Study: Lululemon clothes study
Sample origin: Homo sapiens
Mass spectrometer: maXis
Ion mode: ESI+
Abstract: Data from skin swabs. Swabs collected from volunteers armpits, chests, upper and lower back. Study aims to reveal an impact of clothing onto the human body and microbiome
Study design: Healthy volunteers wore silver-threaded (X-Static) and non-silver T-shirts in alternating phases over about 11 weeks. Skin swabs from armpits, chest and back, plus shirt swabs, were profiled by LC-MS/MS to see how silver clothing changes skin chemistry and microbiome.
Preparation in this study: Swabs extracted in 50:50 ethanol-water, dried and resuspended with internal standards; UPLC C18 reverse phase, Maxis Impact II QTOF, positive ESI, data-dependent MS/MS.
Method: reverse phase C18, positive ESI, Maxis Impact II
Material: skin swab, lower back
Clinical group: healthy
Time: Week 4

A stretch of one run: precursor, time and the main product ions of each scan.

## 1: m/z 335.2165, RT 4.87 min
mz	rel_int
335.2204	999
317.2210	575
326.1402	400
333.2023	341
189.0221	333
309.1617	291
230.1210	275
291.1230	275
111.0739	266
281.2036	266
173.1005	258
260.1873	250
173.0822	241
213.0780	241

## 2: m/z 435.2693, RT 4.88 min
mz	rel_int
435.2732	999
433.2533	946
227.1249	251
91.0529	232
107.0845	225
166.0600	225
291.0939	225
207.0945	218
125.0958	212
209.0479	212
240.2229	212
277.1460	212
433.2037	212
207.1346	205

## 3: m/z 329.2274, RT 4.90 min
mz	rel_int
329.2291	999
174.9912	454
98.9834	330
252.0030	225
176.9889	205
252.9965	173
311.2230	142
250.9998	139
83.0505	135
93.0764	128
282.1545	128
322.1887	121
227.0617	118
227.1247	118

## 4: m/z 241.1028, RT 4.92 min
mz	rel_int
241.1021	999
106.0391	146
113.0604	146
181.0850	146
103.0763	142
125.0958	133
197.1575	133
87.0801	129
211.2043	120
224.1693	115
198.0925	111
224.1366	107
107.0834	98
179.1073	98

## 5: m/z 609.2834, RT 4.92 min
mz	rel_int
609.2902	999
607.3090	295
607.3547	227
423.2027	159
209.0780	147
466.2794	139
387.1779	136
251.1310	133
283.1558	133
111.0892	127
163.1092	124
144.1130	121
377.2455	118
385.2596	118

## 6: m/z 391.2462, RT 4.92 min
mz	rel_int
240.2322	999
391.2448	235
364.1862	193
262.1311	175
279.1189	157
330.2784	147
149.0945	143
183.1705	138
191.0949	138
158.9823	134
175.0686	134
277.0831	134
353.0911	134
98.9811	129

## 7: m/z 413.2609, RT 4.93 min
mz	rel_int
240.2324	999
129.0919	296
109.1032	221
314.1716	206
283.1357	201
239.1685	196
209.1216	191
105.0733	186
193.0573	181
151.1098	171
342.1308	171
411.2693	171
105.0325	166
237.0782	166

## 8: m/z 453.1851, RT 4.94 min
mz	rel_int
453.1897	999
451.2677	153
435.2834	89
247.1776	77
240.2293	73
267.7196	70
227.0532	68
450.6949	66
201.0891	64
89.0574	60
123.0706	60
217.0443	60
375.1872	60
239.0873	58

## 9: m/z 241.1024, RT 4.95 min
mz	rel_int
105.0353	999
133.0982	837
193.0326	810
141.0220	756
179.1768	729
95.0835	675
143.1084	675
196.1412	675
99.0446	648
163.0738	621
181.0557	621
223.1689	216

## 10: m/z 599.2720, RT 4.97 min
mz	rel_int
599.2682	999
597.3219	610
596.3113	440
411.1831	390
153.0919	339
155.1042	339
243.1177	339
364.2016	330
253.1367	313
395.2086	313
238.1472	305
275.1705	305
302.0876	305
427.8488	305

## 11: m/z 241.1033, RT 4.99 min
mz	rel_int
241.1054	999
207.1399	238
199.0293	232
182.9653	202
223.1711	196
220.1084	190
93.0705	184
184.1309	178
223.0640	172
100.0755	161
163.0783	155
207.0826	143
223.1205	143
97.0644	131

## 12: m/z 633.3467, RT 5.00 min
mz	rel_int
445.2405	999
427.2380	944
415.2326	935
569.3275	660
227.1280	651
283.1543	513
387.2250	513
189.1113	458
365.1409	458
631.4133	440
443.2699	412
416.2315	403
317.1713	394
433.2556	394

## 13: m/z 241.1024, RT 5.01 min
mz	rel_int
241.1037	999
164.0764	129
119.0906	122
125.9476	122
137.1018	119
127.0742	115
168.0799	115
207.1354	101
235.0736	98
113.0748	94
232.9989	91
85.0603	87
208.1151	87
81.0676	84

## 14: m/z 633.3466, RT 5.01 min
mz	rel_int
227.1270	999
633.3545	421
415.2361	351
633.3474	297
369.2184	270
445.2530	259
631.3935	254
189.1080	221
227.0279	216
631.3425	216
512.0994	194
205.0838	184
445.2422	184
277.1747	178

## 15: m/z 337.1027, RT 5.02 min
mz	rel_int
337.0999	999
136.0543	255
185.0517	206
319.2062	176
248.2011	166
263.0593	166
241.0931	162
263.2080	162
293.0891	157
179.0213	152
173.0998	147
271.1668	142
281.1976	142
319.2845	142

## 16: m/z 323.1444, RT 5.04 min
mz	rel_int
323.1462	999
289.1821	160
314.1351	147
205.1128	138
297.1094	134
125.0955	130
183.1270	125
264.1075	121
241.2328	117
240.1546	112
279.1848	108
237.1028	104
294.0895	104
306.1319	104

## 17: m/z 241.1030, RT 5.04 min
mz	rel_int
241.1038	999
113.0568	178
129.0939	172
127.0723	155
135.1180	155
126.9825	128
223.1235	128
207.0998	117
224.0437	117
232.1035	117
195.1628	111
223.1652	83

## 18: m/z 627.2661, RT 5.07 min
mz	rel_int
245.0707	999
627.2626	663
439.1654	486
457.1698	451
625.3127	442
624.4368	371
441.2274	345
611.3372	336
625.3810	336
225.0286	318
227.1337	318
249.0749	318
99.0483	310
189.1095	310

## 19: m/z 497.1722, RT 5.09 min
mz	rel_int
497.1758	999
381.0964	298
495.1286	269
495.2938	263
334.1588	228
169.0218	222
97.0686	210
207.1290	205
173.0849	199
289.1455	199
375.1637	199
487.2767	199
495.2688	193
169.1047	187

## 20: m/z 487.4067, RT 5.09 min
mz	rel_int
240.2325	999
487.4126	817
485.2938	372
187.1186	328
341.1812	321
358.1988	314
202.1691	277
245.0560	255
256.1142	255
236.1457	241
248.1891	241
277.1793	241
282.3489	241
329.1973	241

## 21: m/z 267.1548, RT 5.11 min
mz	rel_int
267.1557	999
187.1130	300
113.0943	241
109.1041	233
141.1266	233
207.1030	225
250.1857	216
100.0458	208
225.1841	200
191.1031	183
170.0926	175
153.0942	166
233.1913	166
251.1600	158

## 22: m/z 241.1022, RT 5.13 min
mz	rel_int
241.1056	999
195.1391	182
213.1099	166
159.0901	161
205.1815	151
143.1058	141
99.0424	136
177.1616	131
213.0285	131
225.1602	126
95.0853	121
177.0105	121
81.0697	116
199.2263	116

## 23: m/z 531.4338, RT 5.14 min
mz	rel_int
240.2312	999
531.4363	940
241.2361	326
292.2114	316
513.2663	187
529.3495	187
293.2159	153
393.2193	153
529.2933	153
517.3060	149
263.0797	139
475.2621	135
275.1119	121
493.3174	121

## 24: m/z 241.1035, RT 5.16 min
mz	rel_int
241.1044	999
97.0666	302
223.1724	201
113.1029	180
141.0385	180
179.1767	172
223.2015	158
105.0163	129
229.0741	108

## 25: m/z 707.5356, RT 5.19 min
mz	rel_int
240.2316	999
707.5438	870
468.3177	628
437.1914	394
241.2361	341
469.3133	162
705.4529	162
687.2814	146
437.2764	139
361.2204	132
438.1892	126
439.1927	126
240.2810	122
213.1240	119

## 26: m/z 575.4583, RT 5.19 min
mz	rel_int
575.4642	999
240.2297	677
399.2360	660
241.2346	512
336.2362	503
227.1258	462
573.3035	462
435.2402	438
360.1528	347
233.0736	322
133.1010	305
265.1020	305
415.2421	305
437.1904	305

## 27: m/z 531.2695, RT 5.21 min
mz	rel_int
240.2316	999
241.2240	405
119.0858	384
529.3443	362
135.0807	319
165.0933	304
174.1337	268
484.3119	253
254.1409	246
95.0519	239
187.1315	239
213.1131	239
220.0815	239
453.1957	239

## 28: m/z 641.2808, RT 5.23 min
mz	rel_int
641.2812	999
471.1858	566
227.1284	473
453.1806	443
227.0597	202
239.0849	162
263.0794	162
228.1328	142
245.0696	142
241.0708	136
344.2514	132
454.1736	132
472.1937	132
209.1598	129

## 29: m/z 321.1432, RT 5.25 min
mz	rel_int
227.0585	999
133.0659	743
161.0587	538
99.0820	525
221.1202	500
121.1053	474
277.1821	474
243.1087	461
319.3281	461
155.0840	435
143.0652	423
176.0827	423
177.0924	423
254.0798	410

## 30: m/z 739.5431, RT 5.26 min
mz	rel_int
739.5454	999
240.2317	831
482.3178	394
737.2576	394
737.3693	234
500.3250	214
648.3742	195
109.1019	191
666.3929	165
227.1276	149
377.1676	145
123.0681	134
343.1994	134
95.0813	130

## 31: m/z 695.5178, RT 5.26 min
mz	rel_int
240.2309	999
241.2369	407
695.5240	273
397.2374	227
283.0908	222
692.3759	222
245.0680	213
657.3859	213
335.2208	194
209.1483	190
227.1275	185
509.2102	185
387.1786	180
230.0572	176

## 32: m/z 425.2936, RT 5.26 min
mz	rel_int
240.2337	999
425.2932	258
247.0861	245
419.2331	155
248.1987	151
416.1683	151
101.0762	146
173.1291	146
159.1202	142
245.8637	138
134.0992	129
226.2161	129
282.2346	129
391.2706	129

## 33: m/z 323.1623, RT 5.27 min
mz	rel_int
323.1652	999
321.2006	403
176.0836	285
281.1179	270
240.2321	240
151.0759	209
268.1200	189
125.0667	184
225.1602	184
249.1535	184
200.1184	178
258.1161	178
287.1338	178
185.0977	173

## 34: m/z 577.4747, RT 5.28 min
mz	rel_int
240.2318	999
577.4769	882
575.3315	456
338.2495	382
251.1599	333
213.1709	271
507.6045	247
259.1409	234
129.1054	228
545.3092	228
241.2360	222
305.1895	222
335.2122	222
436.2761	222

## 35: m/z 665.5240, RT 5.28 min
mz	rel_int
665.5316	999
240.2318	976
663.3887	322
426.3041	272
171.1018	143
272.1393	143
427.3061	136
179.1125	129
189.1644	129
353.1881	129
369.2255	126
388.1180	126
241.2328	123
549.2972	123

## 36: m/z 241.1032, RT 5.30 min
mz	rel_int
241.1058	999
116.0014	292
147.0588	276
113.9642	252
157.0695	244
223.1238	244
99.0781	227
203.0987	219
164.0821	187
227.1097	179
213.1942	162
225.1871	162

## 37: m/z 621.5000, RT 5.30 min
mz	rel_int
240.2290	999
621.5071	234
382.2883	216
461.2485	182
587.3193	173
287.1338	169
237.1246	164
311.1338	164
382.1891	164
253.0888	156
380.2631	156
393.6893	156
232.1160	151
335.2150	151

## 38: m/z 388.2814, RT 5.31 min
mz	rel_int
240.2326	999
241.2399	708
388.2849	285
290.1382	245
383.2098	234
125.0512	217
306.1261	194
386.2239	194
119.0815	188
177.0397	188
161.0226	183
111.0808	177
344.1447	177
366.6718	171

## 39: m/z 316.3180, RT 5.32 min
mz	rel_int
316.3197	999
149.0602	330
120.1031	207
314.6658	163
238.0206	147
294.1134	139
157.1317	135
181.0900	135
191.0395	131
231.1488	127
280.2307	127
299.1522	127
177.1269	119
168.1268	115

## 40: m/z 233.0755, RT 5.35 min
mz	rel_int
233.0776	999
84.9613	205
219.0431	205
211.0677	157

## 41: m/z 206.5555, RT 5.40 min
mz	rel_int
105.0326	999
197.0094	237
106.0361	194
198.0147	187
160.9895	175
179.0028	156
204.0648	137
195.0419	106
107.0401	72
161.0530	72
106.0534	59
180.0013	59
149.1042	37

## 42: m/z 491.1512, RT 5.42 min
mz	rel_int
334.0981	999
149.0601	215
105.0331	202
475.1070	147
335.0999	125
389.0894	85
371.0788	53
160.9906	50
179.0003	46
476.1094	45
215.0211	41
197.0122	38
285.0641	38
336.0939	36

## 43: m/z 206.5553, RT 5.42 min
mz	rel_int
105.0337	999
160.9918	260
197.0130	211
198.0169	190
195.0520	187
178.9980	151
162.9883	121
204.0511	106
177.0345	97
186.0251	91
164.9660	81
174.1581	81
106.0370	66
137.1048	66

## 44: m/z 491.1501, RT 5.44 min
mz	rel_int
334.0976	999
105.0343	211
267.0515	178
475.1017	157
335.1019	131
371.0747	131
160.9862	118
215.0210	116
329.2181	113
323.1864	103
183.0947	98
106.0343	95
280.1773	95
363.0698	95

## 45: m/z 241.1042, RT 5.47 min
mz	rel_int
241.1042	999
137.1067	240
173.0738	240
205.2024	234
128.9875	209
217.0375	190
225.1896	171
173.1341	164
163.0400	145
223.2096	133
163.1392	126
207.1655	126
219.1993	107

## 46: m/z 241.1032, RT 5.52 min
mz	rel_int
241.1031	999
97.0998	180
210.1143	167
150.1344	154
113.0941	136
225.1092	132
159.1176	119
190.0966	110
199.1025	106
112.1136	88

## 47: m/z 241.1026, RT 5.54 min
mz	rel_int
241.1045	999
209.0448	301
209.1197	254
183.1758	222
198.0139	222
106.0267	198
134.1015	198
194.1100	182
165.0887	174
195.0990	174
133.0842	159
185.0375	143
223.1297	135
189.1616	127

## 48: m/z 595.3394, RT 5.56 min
mz	rel_int
595.3437	999
593.3323	361
425.2728	257
209.1165	252
559.2263	242
593.2685	218
579.3293	198
561.2768	193
292.8987	188
325.1368	188
116.1428	183
285.1458	183
440.8127	183
517.2145	183

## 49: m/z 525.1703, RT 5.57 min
mz	rel_int
525.1710	999
523.3259	190
523.2829	115
89.0590	96
209.1496	87
334.9666	87
97.1056	82
207.0997	82
465.2640	82
456.2317	80
365.2388	78
368.1600	78
438.2368	78
507.2404	78

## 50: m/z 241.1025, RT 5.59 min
mz	rel_int
241.1027	999
214.1079	297
237.1120	289
153.1284	281
201.1816	250
113.0590	226
198.2210	226
113.0466	219
225.1867	203
207.1341	195
232.0944	195
225.1449	187
181.0819	180
195.1154	164

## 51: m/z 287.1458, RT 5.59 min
mz	rel_int
113.0604	999
218.1187	304
99.0819	264
207.0912	256
114.0628	248
266.1341	248
231.0579	216
257.1280	208
201.0375	200
205.0072	192
207.1685	192
269.2098	192
249.2443	184
178.9124	168

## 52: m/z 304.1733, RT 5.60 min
mz	rel_int
113.0609	999
282.1681	336
258.1994	281
95.0853	258
177.0477	258
114.0627	250
169.0994	250
191.0564	242
190.1298	234
96.1095	226
113.0901	219
284.3035	219
302.1220	219
175.1133	211

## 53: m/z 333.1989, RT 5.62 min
mz	rel_int
333.2005	999
149.0578	340
207.1317	265
208.1160	265
273.1062	238
312.0853	217
227.1579	211
329.2079	211
205.0745	204
299.2489	204
264.0886	197
278.0983	197
113.0625	190
117.0721	190

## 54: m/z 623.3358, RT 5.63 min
mz	rel_int
623.3397	999
435.2389	591
621.4083	486
437.2138	331
211.0943	243
321.1959	215
397.1982	204
415.2526	199
620.3501	199
621.3093	199
275.0877	193
333.9511	193
349.1765	193
515.3287	193

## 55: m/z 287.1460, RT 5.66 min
mz	rel_int
113.0596	999
114.0621	273
225.1963	269
152.1176	207
115.0682	189
252.2045	179
95.0873	170
250.1922	170
242.2211	160
239.2024	146
269.2111	137
207.1404	132
269.1092	122
268.8806	113

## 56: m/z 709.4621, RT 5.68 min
mz	rel_int
707.4216	999
707.3748	917
336.2023	671
317.9884	622
395.2719	606
682.4260	589
97.1039	573
175.1161	573
437.1963	573
183.1005	557
191.0454	541
99.0445	524
107.0669	524
149.0921	524

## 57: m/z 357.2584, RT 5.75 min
mz	rel_int
357.2621	999
212.0818	131
303.2425	131
342.1377	121
107.0503	115
231.0551	115
151.1145	109
153.0933	103
263.0860	97
217.1229	91
277.9884	91
217.1434	88
323.1222	88
337.1682	85

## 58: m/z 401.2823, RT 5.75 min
mz	rel_int
401.2861	999
228.1732	122
241.1587	110
399.1131	104
119.0866	101
374.1993	101
152.0609	95
158.0593	95
236.1533	95
125.1112	89
359.1071	89
165.0860	86
210.9002	86
285.0721	86

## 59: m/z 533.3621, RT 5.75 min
mz	rel_int
533.3647	999
531.3633	130
406.2262	93
210.1143	78
199.1250	74
313.3246	74
325.1910	74
531.3057	74
315.1550	72
400.7021	70
531.1530	70
188.1030	68
374.3495	68
393.1953	68

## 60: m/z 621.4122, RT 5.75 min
mz	rel_int
621.4175	999
619.2991	125
555.9398	93
619.3366	90
329.1750	88
379.2124	88
283.6952	86
533.2847	86
619.3787	86
159.1001	83
347.2102	83
479.1989	83
491.2912	83
373.2022	81
